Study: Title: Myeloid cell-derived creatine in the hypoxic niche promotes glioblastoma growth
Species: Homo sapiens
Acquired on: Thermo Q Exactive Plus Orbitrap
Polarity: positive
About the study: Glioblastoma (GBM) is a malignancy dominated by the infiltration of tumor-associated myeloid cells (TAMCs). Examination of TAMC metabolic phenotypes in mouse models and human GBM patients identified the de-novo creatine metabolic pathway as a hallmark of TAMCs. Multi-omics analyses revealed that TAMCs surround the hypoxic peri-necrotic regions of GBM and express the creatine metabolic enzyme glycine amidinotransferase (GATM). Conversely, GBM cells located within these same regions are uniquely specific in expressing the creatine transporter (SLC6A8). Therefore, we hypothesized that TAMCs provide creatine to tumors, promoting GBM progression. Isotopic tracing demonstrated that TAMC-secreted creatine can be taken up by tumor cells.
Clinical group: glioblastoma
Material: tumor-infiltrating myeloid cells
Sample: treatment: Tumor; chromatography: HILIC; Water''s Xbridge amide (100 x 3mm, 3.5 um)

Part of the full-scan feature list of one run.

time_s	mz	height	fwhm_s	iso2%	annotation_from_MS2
17	114.066	2.2e6	13	-
17	84.064	7.1e5	24	-
18	123.055	7.5e5	13	-	C6H7N2O+
28	83.060	1.6e7	27	-
28	114.066	2.3e6	14	-
28	90.055	1.9e6	15	-
32	84.064	6.6e5	8	-
33	123.055	7.8e5	14	-
33	79.029	4.8e5	19	-
35	118.086	8.0e5	23	-	C5H12NO2+
37	90.055	1.8e6	8	-
43	118.086	7.3e5	11	-	C5H12NO2+
43	84.064	7.2e5	23	-
45	81.045	6.5e6	9	-
45	116.071	1.4e6	48	-
45	64.016	1.4e6	46	-
47	83.060	1.5e7	15	-
47	90.055	1.9e6	27	-
49	81.045	6.4e6	11	-
49	114.066	2.2e6	18	-
53	123.055	7.7e5	23	-
60	64.016	1.4e6	11	-
62	79.990	3.1e6	13	-
66	95.060	2.1e6	146	-	C5H7N2+
68	79.990	3.6e6	15	-
68	90.055	2.0e6	37	-
70	83.060	1.6e7	17	-
70	81.045	6.8e6	19	-
70	114.066	2.2e6	17	-
70	123.055	7.5e5	25	-
70	79.029	4.7e5	19	-
78	84.064	7.3e5	12	-
81	81.045	6.4e6	10	-
85	81.045	6.5e6	16	-
85	116.071	1.3e6	10	-
87	64.016	1.5e6	50	-
93	83.060	1.5e7	8	-
93	79.990	3.5e6	21	-
101	90.055	1.8e6	10	-
107	83.060	1.5e7	12	-
107	123.055	7.2e5	27	-
109	81.045	6.7e6	13	-
109	114.066	2.0e6	10	-
109	90.055	1.9e6	33	-
109	116.071	1.3e6	11	-
109	118.086	8.0e5	75	-	C5H12NO2+
112	83.060	1.5e7	11	-
112	79.990	3.4e6	29	-
118	64.016	1.2e6	13	-
120	114.066	2.0e6	10	-
126	83.060	1.5e7	8	-
126	114.066	2.2e6	38	-
128	116.071	1.3e6	25	-
128	123.055	7.4e5	52	-
137	81.045	6.5e6	19	-
141	116.071	1.3e6	9	-
143	83.060	1.5e7	19	-
143	90.055	1.8e6	8	-
147	64.016	1.4e6	17	-
148	81.045	6.4e6	15	-
148	79.990	3.4e6	13	-
148	90.055	1.9e6	72	-
148	105.042	1.5e6	36	-
154	83.060	1.5e7	14	-
154	79.990	3.4e6	10	-
156	81.045	6.4e6	10	-
158	64.016	1.3e6	44	-
158	79.029	4.8e5	103	-
160	492.324	6.5e6	8	6
160	591.403	1.7e6	8	-
160	475.297	6.4e5	8	-
164	721.506	3.4e6	8	14
166	654.331	7.6e6	6	8
166	531.408	6.9e6	8	4
166	680.479	3.3e6	8	12
166	589.461	2.0e6	10	5
166	695.357	1.3e6	10	-
166	569.363	1.1e6	8	-
166	884.542	8.9e5	8	-
166	638.336	7.0e5	8	7
166	580.424	5.9e5	8	-
166	860.541	5.5e5	8	-
166	578.408	5.3e5	8	-
166	663.452	5.0e5	8	-
168	838.556	1.0e6	8	-
168	836.541	9.0e5	8	-
168	812.542	5.3e5	8	-
170	637.493	9.8e5	7	-
172	105.042	1.0e6	23	-
174	409.281	1.8e6	9	-
174	116.071	1.4e6	29	-
174	84.064	6.6e5	68	-
175	434.312	1.6e7	21	4	C23H40N5O3+
175	414.215	8.5e6	19	9
175	810.566	7.1e5	15	-
177	393.286	6.5e8	8	3
177	768.536	1.3e8	8	12
177	376.259	6.6e7	8	3
177	789.466	1.1e7	8	15
177	751.509	5.5e6	8	-
